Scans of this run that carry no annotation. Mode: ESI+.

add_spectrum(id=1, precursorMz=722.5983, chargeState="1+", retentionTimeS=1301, peakList=[(184.0741, 100.0), (185.0777, 26.8), (186.0784, 11.6), (184.0459, 1.3), (104.1075, 1.2), (124.9999, 1.1)])

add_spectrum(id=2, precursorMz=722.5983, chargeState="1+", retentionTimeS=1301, peakList=[(184.0887, 100.0), (185.0840, 29.2), (186.0632, 11.2), (705.6810, 2.4)])

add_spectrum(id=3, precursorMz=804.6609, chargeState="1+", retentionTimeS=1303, peakList=[(184.0739, 100.0), (663.5357, 54.4), (164.0087, 29.6), (120.9667, 21.4), (185.0776, 16.3), (641.5541, 15.4), (186.0793, 15.1), (761.5179, 11.6), (386.2808, 11.6), (146.9821, 10.5)])

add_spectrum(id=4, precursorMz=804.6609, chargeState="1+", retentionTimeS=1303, peakList=[(663.5693, 100.0), (761.5800, 64.4), (619.6398, 49.3), (605.6647, 48.3), (745.4668, 46.8), (746.6966, 31.0), (184.0823, 27.3), (419.3765, 17.8), (415.3508, 15.5), (390.2200, 13.9)])

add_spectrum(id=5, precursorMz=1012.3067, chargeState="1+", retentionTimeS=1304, peakList=[(768.8884, 100.0), (341.1622, 84.7), (993.7728, 82.4), (953.2225, 46.6), (355.0533, 44.5), (339.1829, 42.5), (991.6649, 36.0), (681.1742, 35.5), (937.6837, 31.7), (371.2452, 29.8)])

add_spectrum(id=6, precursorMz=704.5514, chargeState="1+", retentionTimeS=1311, peakList=[(340.2940, 100.0), (341.2967, 67.6), (339.2905, 56.0), (365.2663, 11.3), (267.2860, 10.9), (366.2726, 8.5), (364.2640, 8.0), (95.0862, 6.8), (266.2853, 6.8), (314.2799, 6.4)])

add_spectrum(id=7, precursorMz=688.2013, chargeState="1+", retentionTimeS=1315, peakList=[(361.0280, 100.0), (357.0696, 44.7), (363.0254, 44.6), (360.0302, 36.6), (362.0276, 33.6), (149.0455, 29.7), (359.0299, 27.0), (225.0441, 25.6), (287.0081, 22.3), (91.0576, 21.7)])

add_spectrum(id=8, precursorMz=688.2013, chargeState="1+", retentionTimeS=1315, peakList=[(433.1127, 100.0), (431.1223, 99.7), (432.1027, 63.6), (430.1172, 30.1), (357.1555, 22.1), (343.0751, 21.8), (429.0911, 16.4), (345.1163, 10.6), (359.1656, 10.4), (344.0385, 10.1)])

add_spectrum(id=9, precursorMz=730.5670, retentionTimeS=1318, peakList=[(391.2912, 100.0), (390.2999, 67.1), (392.3071, 66.5), (712.6036, 32.3), (340.3152, 26.0), (341.3083, 17.2), (339.3224, 16.5), (711.6768, 3.2), (710.6767, 1.6), (293.3451, 1.3)])

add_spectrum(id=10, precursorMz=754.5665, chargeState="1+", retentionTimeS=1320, peakList=[(393.3412, 100.0), (392.3380, 60.6), (394.3383, 56.6), (736.6486, 38.0), (362.2996, 29.6), (361.2838, 19.5), (363.3144, 18.9), (711.5904, 9.8), (613.6046, 9.7), (695.6436, 8.9)])

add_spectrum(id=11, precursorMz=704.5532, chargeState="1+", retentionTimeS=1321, peakList=[(563.5835, 100.0), (365.3258, 16.3), (364.3322, 11.5), (366.3071, 10.2), (686.6250, 6.5), (393.3615, 5.2), (340.3560, 4.8), (341.3352, 4.2), (394.3698, 4.1), (339.3694, 3.0)])

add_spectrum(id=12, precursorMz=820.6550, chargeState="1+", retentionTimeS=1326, peakList=[(762.6146, 100.0), (761.6279, 44.0), (635.6180, 14.4), (760.6180, 12.6), (679.6953, 11.5), (184.1136, 7.4), (802.5178, 7.3), (763.3400, 4.8), (776.6788, 4.0), (678.6038, 3.7)])

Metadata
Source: Homo sapiens
Acquired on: LTQ Orbitrap Velos
Sample: time: 48 h; treatment: viral protein NSP10 plasmid; strain: HEK293T; material: cells
Dataset: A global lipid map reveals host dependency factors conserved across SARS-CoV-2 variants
